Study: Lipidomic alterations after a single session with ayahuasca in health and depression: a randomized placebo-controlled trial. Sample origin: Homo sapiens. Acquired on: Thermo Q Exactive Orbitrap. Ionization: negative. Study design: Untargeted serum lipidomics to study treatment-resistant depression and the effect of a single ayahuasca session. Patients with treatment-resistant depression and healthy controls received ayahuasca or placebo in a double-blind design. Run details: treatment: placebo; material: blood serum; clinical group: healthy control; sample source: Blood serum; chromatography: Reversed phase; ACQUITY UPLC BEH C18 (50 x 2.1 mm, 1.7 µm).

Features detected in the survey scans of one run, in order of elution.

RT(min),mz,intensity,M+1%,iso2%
3.19,147.013,7.4e4,-,-
3.22,147.970,7.3e4,-,-
3.23,500.278,2.8e5,23,-
3.23,141.011,2.7e5,-,-
3.23,412.950,1.2e5,-,-
3.23,146.961,1.1e5,-,-
3.23,188.972,7.6e4,-,-
3.23,172.950,7.1e4,-,-
3.24,357.975,8.3e4,-,-
3.24,231.943,6.9e4,-,-
3.25,146.960,1.4e5,-,-
3.25,412.874,1.3e5,-,-
3.25,258.916,8.4e4,-,-
3.25,286.951,7.0e4,-,-
3.27,188.898,2.2e5,-,-
3.27,276.931,9.7e4,-,-
3.27,387.203,8.7e4,-,-
3.28,171.020,1.1e5,-,-
3.28,125.900,8.7e4,-,-
3.28,173.045,8.5e4,-,-
3.28,225.113,6.5e4,-,-
3.29,550.840,8.6e4,-,-
3.29,271.926,7.1e4,-,-
3.29,259.155,6.8e4,-,-
3.30,141.023,2.4e5,-,-
3.30,412.895,1.9e5,-,-
3.30,217.086,1.5e5,-,-
3.30,510.918,7.5e4,-,-
3.30,410.162,6.8e4,-,-
3.30,283.192,6.7e4,-,-
3.32,194.928,9.0e4,-,-
3.32,243.160,8.4e4,-,-
3.33,434.932,1.7e5,-,-
3.33,408.870,1.6e5,-,-
3.33,490.873,1.5e5,-,-
3.33,183.005,7.6e4,-,-
3.33,253.144,7.0e4,-,-
3.33,257.103,6.8e4,-,-
3.34,360.977,3.0e5,-,-
3.34,216.920,2.0e5,-,-
3.34,141.024,1.2e5,-,-
3.34,216.984,1.0e5,-,-
3.34,211.931,9.6e4,-,-
3.34,470.885,9.4e4,-,-
3.34,274.962,9.2e4,-,-
3.35,267.233,2.5e5,-,-
3.35,125.900,1.2e5,-,-
3.35,213.114,7.1e4,-,-
3.37,217.012,3.4e5,-,-
3.37,141.011,2.4e5,-,-
3.37,217.017,2.0e5,-,-
3.37,221.999,1.3e5,-,-
3.37,208.098,6.6e4,-,-
3.38,469.885,3.1e5,-,-
3.38,357.192,8.1e4,-,-
3.38,220.011,7.4e4,-,-
3.38,510.847,6.6e4,-,-
3.39,203.991,1.9e5,-,-
3.39,330.947,1.6e5,-,-
3.39,299.150,8.2e4,-,-
3.40,204.026,2.3e5,-,-
3.40,517.003,2.2e5,-,-
3.40,264.946,2.0e5,-,-
3.40,194.982,9.9e4,-,-
3.40,249.150,8.1e4,-,-
3.40,257.946,7.8e4,-,-
3.40,367.886,6.9e4,-,-
3.40,425.040,6.5e4,-,-
3.41,256.946,4.2e5,-,-
3.41,394.981,4.2e5,28,-
3.41,216.994,3.5e5,-,-
3.41,314.916,3.0e5,-,-
3.41,302.999,1.6e5,-,-
3.41,489.248,9.6e4,-,-
3.41,568.948,8.5e4,-,-
3.41,492.961,8.2e4,-,-
3.43,269.013,2.2e5,-,-
3.43,176.981,1.8e5,-,-
3.43,157.036,1.7e5,-,-
3.43,222.976,1.6e5,-,-
3.43,178.978,8.4e4,-,-
3.43,285.207,8.1e4,-,-
3.43,301.002,8.1e4,-,-
3.43,443.015,7.6e4,-,-
3.44,318.995,3.6e5,24,-
3.44,476.985,3.3e5,31,-
3.44,344.999,2.8e5,-,-
3.44,365.031,2.3e5,-,-
3.44,380.005,1.6e5,-,-
3.44,614.984,1.5e5,-,-
3.44,289.909,1.5e5,-,-
3.44,599.007,8.3e4,-,-
3.44,231.087,7.3e4,-,-
3.44,165.056,7.2e4,-,-
3.44,363.007,6.8e4,-,-
3.45,343.037,3.7e5,31,29
3.45,379.004,3.7e5,-,-
3.45,400.998,2.9e5,-,-
3.45,295.920,2.2e5,-,-
3.45,532.981,2.1e5,-,-
3.45,216.989,2.0e5,-,-
3.45,224.993,1.6e5,-,-
3.45,442.980,1.4e5,-,-
3.45,301.011,1.3e5,-,-
3.45,442.020,1.2e5,-,-
3.45,146.960,1.1e5,-,-
3.45,412.937,1.0e5,-,-
3.45,206.980,9.5e4,-,-
3.45,414.873,7.8e4,-,-
3.45,279.039,7.7e4,-,-
3.45,232.931,6.6e4,-,-
3.46,174.992,2.9e5,-,-
3.46,330.893,2.6e5,-,-
3.46,476.278,1.4e5,-,-
3.46,184.010,1.1e5,-,-
3.46,178.951,1.0e5,-,-
3.46,472.917,8.8e4,-,-
3.46,501.026,8.6e4,-,-
3.47,375.996,3.6e5,15,-
3.47,314.980,2.1e5,-,-
3.47,217.089,2.0e5,-,-
3.47,396.982,1.3e5,-,-
3.47,392.893,1.3e5,-,-
3.47,188.005,9.0e4,-,-
3.47,315.916,8.9e4,-,-
3.47,523.020,8.8e4,-,-
3.47,468.837,8.7e4,-,-
3.47,354.908,8.2e4,-,-
3.47,427.002,8.2e4,-,-
3.47,225.113,7.7e4,-,-
3.47,201.101,7.1e4,-,-
3.47,272.923,6.9e4,-,-
3.49,441.018,3.8e5,-,-
3.49,378.985,1.7e5,-,-
3.49,203.983,1.6e5,-,-
3.49,428.915,1.6e5,-,-
3.49,290.906,9.8e4,-,-
3.49,316.912,9.6e4,-,-
3.49,145.087,9.1e4,-,-
3.49,189.979,9.1e4,-,-
3.49,159.015,8.9e4,-,-
3.50,336.952,2.0e5,-,-
3.50,216.917,1.8e5,-,-
3.50,219.999,1.3e5,-,-
3.50,309.032,1.1e5,-,-
3.50,212.928,8.2e4,-,-
3.50,452.874,7.1e4,-,-
3.51,346.879,4.1e5,-,-
3.51,538.998,1.9e5,-,-
3.51,365.889,1.4e5,-,-
3.51,237.950,1.2e5,-,-
3.51,343.176,7.3e4,-,-
3.51,471.882,6.7e4,-,-
3.52,366.886,3.1e5,-,-
3.52,390.914,2.5e5,-,-
3.52,236.953,1.6e5,-,-
3.52,524.983,6.6e4,-,-
3.54,348.876,2.0e5,-,-
3.54,382.013,1.5e5,-,-
3.54,519.279,8.6e4,-,-
3.54,418.954,7.7e4,-,-
3.55,358.951,7.9e4,-,-
3.55,283.191,7.6e4,-,-
3.55,172.106,7.4e4,-,-
3.55,179.071,7.2e4,-,-
3.56,373.898,3.2e5,-,-
3.56,141.012,1.3e5,-,-
3.56,270.899,1.2e5,-,-
3.56,271.926,9.2e4,-,-
3.56,169.017,7.2e4,-,-
3.57,136.863,7.7e4,-,-
3.57,510.918,6.9e4,-,-
3.58,141.025,1.0e5,-,-
3.58,175.098,7.7e4,-,-
3.58,274.880,7.6e4,-,-
3.58,367.885,7.5e4,-,-
3.58,149.009,6.9e4,-,-
3.60,127.076,9.1e4,-,-
3.60,255.124,7.5e4,-,-
3.60,229.144,6.9e4,-,-
3.61,256.919,1.6e5,-,-
3.62,444.864,9.0e4,-,-
3.63,305.248,3.5e5,19,-
3.63,186.114,8.5e4,-,-
3.63,361.187,7.1e4,-,-
3.64,209.934,2.1e5,-,-
3.64,259.155,7.2e4,-,-
3.66,217.020,1.0e5,-,-
3.66,303.182,8.1e4,-,-
3.69,190.895,1.6e5,-,-
3.69,426.853,7.8e4,-,-
3.71,347.878,9.6e4,-,-
3.71,117.056,8.0e4,-,-
3.73,141.063,1.2e5,-,-
3.73,280.236,8.0e4,-,-
3.73,353.929,7.7e4,-,-
3.73,245.103,7.2e4,-,-
3.73,257.103,7.0e4,-,-
3.73,230.935,6.9e4,-,-
3.74,543.298,2.0e5,-,-
